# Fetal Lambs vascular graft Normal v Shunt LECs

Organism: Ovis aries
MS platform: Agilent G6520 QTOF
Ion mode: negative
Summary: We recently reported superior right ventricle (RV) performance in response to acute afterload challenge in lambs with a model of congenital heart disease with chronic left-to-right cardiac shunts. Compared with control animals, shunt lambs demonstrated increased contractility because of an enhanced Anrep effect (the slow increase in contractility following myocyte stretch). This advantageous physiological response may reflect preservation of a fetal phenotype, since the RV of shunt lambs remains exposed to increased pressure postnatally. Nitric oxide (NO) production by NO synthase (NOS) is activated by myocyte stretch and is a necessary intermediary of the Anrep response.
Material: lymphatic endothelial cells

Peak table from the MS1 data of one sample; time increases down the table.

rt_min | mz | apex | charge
9.23 | 984.996 | 1.0e3 | -
9.23 | 807.982 | 9.5e2 | -
9.25 | 908.053 | 1.3e3 | -
9.25 | 807.990 | 1.3e3 | -
9.25 | 422.838 | 1.1e3 | -
9.25 | 412.827 | 1.1e3 | -
9.25 | 176.994 | 9.2e2 | -
9.25 | 277.209 | 8.6e2 | -
9.25 | 222.025 | 8.2e2 | -
9.28 | 164.999 | 1.1e3 | -
9.28 | 414.818 | 9.8e2 | -
9.30 | 325.184 | 1.4e3 | -
9.31 | 170.831 | 1.0e3 | -
9.31 | 396.218 | 1.0e3 | -
9.35 | 187.009 | 1.3e3 | -
9.35 | 243.967 | 1.2e3 | -
9.35 | 969.004 | 1.1e3 | -
9.38 | 422.845 | 1.2e3 | -
9.38 | 424.838 | 1.2e3 | -
9.43 | 161.007 | 1.6e3 | -
9.43 | 280.989 | 1.1e3 | -
9.43 | 396.843 | 8.9e2 | -
9.45 | 230.988 | 1.1e3 | -
9.46 | 233.047 | 1.4e3 | -
9.48 | 217.068 | 1.2e3 | -
9.48 | 136.938 | 1.0e3 | -
9.50 | 180.993 | 1.1e3 | -
9.50 | 410.835 | 1.0e3 | -
9.50 | 414.817 | 9.0e2 | -
9.50 | 286.975 | 8.7e2 | -
9.50 | 293.187 | 8.5e2 | -
9.53 | 978.976 | 1.2e3 | -
9.55 | 176.992 | 1.3e3 | -
9.55 | 264.930 | 9.8e2 | -
9.60 | 249.976 | 1.3e3 | -
9.61 | 265.148 | 1.3e3 | -
9.63 | 706.989 | 1.2e3 | -
9.63 | 177.037 | 8.3e2 | -
9.65 | 247.053 | 1.1e3 | -
9.65 | 285.098 | 1.0e3 | -
9.65 | 196.983 | 9.7e2 | -
9.65 | 323.012 | 9.2e2 | -
9.66 | 1040.037 | 1.6e3 | -
9.66 | 182.966 | 1.5e3 | -
9.66 | 180.995 | 1.0e3 | -
9.66 | 263.995 | 8.6e2 | -
9.68 | 146.990 | 1.3e3 | -
9.68 | 233.044 | 1.1e3 | -
9.68 | 241.217 | 8.8e2 | -
9.70 | 125.043 | 1.6e3 | -
9.70 | 302.989 | 1.2e3 | -
9.70 | 187.006 | 1.2e3 | -
9.70 | 396.839 | 1.2e3 | -
9.71 | 208.070 | 1.0e3 | -
9.73 | 217.070 | 1.1e3 | -
9.73 | 408.849 | 1.1e3 | -
9.75 | 130.993 | 1.5e3 | -
9.78 | 422.846 | 1.2e3 | -
9.78 | 968.997 | 1.0e3 | -
9.80 | 311.168 | 1.0e3 | -
9.81 | 394.844 | 1.2e3 | -
9.81 | 256.898 | 1.0e3 | -
9.81 | 969.009 | 1.0e3 | -
9.81 | 194.987 | 8.9e2 | -
9.83 | 305.222 | 9.2e2 | -
9.85 | 230.985 | 1.1e3 | -
9.85 | 194.937 | 9.9e2 | -
9.85 | 264.927 | 8.6e2 | -
9.86 | 400.799 | 1.1e3 | -
9.90 | 412.819 | 1.2e3 | -
9.90 | 178.864 | 1.0e3 | -
9.90 | 398.819 | 8.3e2 | -
9.93 | 184.960 | 1.1e3 | -
9.93 | 280.987 | 1.0e3 | -
9.93 | 408.835 | 9.2e2 | -
9.93 | 162.977 | 9.1e2 | -
9.95 | 997.018 | 9.5e2 | -
9.95 | 422.848 | 8.9e2 | -
9.96 | 285.101 | 1.2e3 | -
9.96 | 171.103 | 8.4e2 | -
9.98 | 256.901 | 9.9e2 | -
9.98 | 883.000 | 9.4e2 | -
10.00 | 410.829 | 1.3e3 | -
10.00 | 149.005 | 8.7e2 | -
10.01 | 969.004 | 1.2e3 | -
10.01 | 180.994 | 9.9e2 | -
10.03 | 265.147 | 1.1e3 | -
10.05 | 187.010 | 8.6e2 | -
10.06 | 136.935 | 1.5e3 | -
10.06 | 134.983 | 1.0e3 | -
10.06 | 291.199 | 9.1e2 | -
10.08 | 424.835 | 1.2e3 | -
10.08 | 130.992 | 1.0e3 | -
10.08 | 252.905 | 1.0e3 | -
10.08 | 325.183 | 1.0e3 | -
10.08 | 408.846 | 9.5e2 | -
10.08 | 186.964 | 8.2e2 | -
10.10 | 241.215 | 8.5e2 | -
10.11 | 180.862 | 1.1e3 | -
10.15 | 188.939 | 1.4e3 | -
10.16 | 956.975 | 1.7e3 | -
10.16 | 247.056 | 8.4e2 | -
10.18 | 121.030 | 1.5e3 | -
10.18 | 202.990 | 1.4e3 | -
10.21 | 420.856 | 9.2e2 | -
10.23 | 194.936 | 9.5e2 | -
10.23 | 408.842 | 9.3e2 | -
10.25 | 410.834 | 1.1e3 | -
10.26 | 180.990 | 9.8e2 | -
10.28 | 232.923 | 1.4e3 | -
10.28 | 199.171 | 1.3e3 | -
10.28 | 182.965 | 1.0e3 | -
10.28 | 459.069 | 8.6e2 | -
10.30 | 256.237 | 1.7e3 | -
10.31 | 128.035 | 1.2e3 | -
10.31 | 398.815 | 1.1e3 | -
10.31 | 130.994 | 1.0e3 | -
10.33 | 280.990 | 1.2e3 | -
10.33 | 243.967 | 1.0e3 | -
10.33 | 305.218 | 9.4e2 | -
10.33 | 194.988 | 8.4e2 | -
10.35 | 280.236 | 1.1e3 | -
10.36 | 396.837 | 1.0e3 | -
10.36 | 400.796 | 9.7e2 | -
10.36 | 265.148 | 9.7e2 | -
10.36 | 249.977 | 9.3e2 | -
10.36 | 230.987 | 8.6e2 | -
10.36 | 241.220 | 8.3e2 | -
10.38 | 284.269 | 1.3e3 | -
10.38 | 162.979 | 1.0e3 | -
10.40 | 424.841 | 1.0e3 | -
10.40 | 412.824 | 9.9e2 | -
10.41 | 232.925 | 1.2e3 | -
10.41 | 422.842 | 1.2e3 | -
10.41 | 410.830 | 1.1e3 | -
10.41 | 285.101 | 9.5e2 | -
10.41 | 174.956 | 9.2e2 | -
10.43 | 291.199 | 9.3e2 | -
10.45 | 202.990 | 1.4e3 | -
10.45 | 252.902 | 1.1e3 | -
10.45 | 256.898 | 9.5e2 | -
10.46 | 130.991 | 9.9e2 | -
10.48 | 956.969 | 1.3e3 | -
10.48 | 766.012 | 8.6e2 | -
10.50 | 149.004 | 8.9e2 | -
10.55 | 136.935 | 1.3e3 | -
10.55 | 235.180 | 1.3e3 | -
10.56 | 412.818 | 1.1e3 | -
10.56 | 284.267 | 1.1e3 | -
10.56 | 302.990 | 9.5e2 | -
10.56 | 311.170 | 9.0e2 | -
10.58 | 130.995 | 9.0e2 | -
10.58 | 325.185 | 8.9e2 | -
10.60 | 867.007 | 1.2e3 | -
10.60 | 408.837 | 1.1e3 | -
10.60 | 400.800 | 8.8e2 | -
10.60 | 201.115 | 8.5e2 | -
10.61 | 402.791 | 9.3e2 | -
10.65 | 173.959 | 8.8e2 | -
10.66 | 121.029 | 1.5e3 | -
10.68 | 179.009 | 1.8e3 | -
10.68 | 233.045 | 1.4e3 | -
10.68 | 194.987 | 9.5e2 | -
10.68 | 262.931 | 8.9e2 | -
10.71 | 1031.979 | 1.5e3 | -
10.71 | 285.101 | 9.0e2 | -
10.71 | 262.937 | 8.5e2 | -
10.73 | 997.007 | 9.7e2 | -
10.73 | 170.832 | 8.8e2 | -
10.75 | 402.788 | 8.6e2 | -
10.76 | 247.060 | 8.9e2 | -
10.76 | 161.004 | 8.7e2 | -
10.76 | 305.219 | 8.2e2 | -
10.78 | 881.025 | 1.5e3 | -
10.78 | 256.236 | 1.5e3 | -
10.78 | 400.791 | 1.1e3 | -
10.80 | 227.201 | 1.3e3 | -
10.80 | 230.989 | 8.5e2 | -
10.81 | 394.843 | 1.0e3 | -
10.83 | 163.021 | 1.7e3 | -
10.83 | 780.028 | 1.1e3 | -
10.86 | 414.812 | 8.6e2 | -
10.88 | 256.907 | 9.1e2 | -
10.88 | 241.214 | 9.0e2 | -
10.90 | 420.846 | 8.9e2 | -
10.90 | 280.989 | 8.9e2 | -
10.91 | 212.956 | 1.0e3 | -
10.91 | 398.814 | 9.0e2 | -
10.91 | 180.992 | 8.8e2 | -
10.95 | 408.829 | 1.1e3 | -
10.96 | 410.827 | 1.2e3 | -
11.00 | 194.936 | 1.3e3 | -
11.00 | 230.986 | 9.3e2 | -
11.01 | 204.968 | 8.9e2 | -
11.05 | 223.039 | 9.7e2 | -
11.10 | 218.949 | 8.7e2 | -
11.13 | 190.952 | 1.2e3 | -
11.13 | 254.957 | 8.8e2 | -
11.15 | 138.943 | 1.7e3 | -
11.15 | 278.931 | 1.1e3 | -
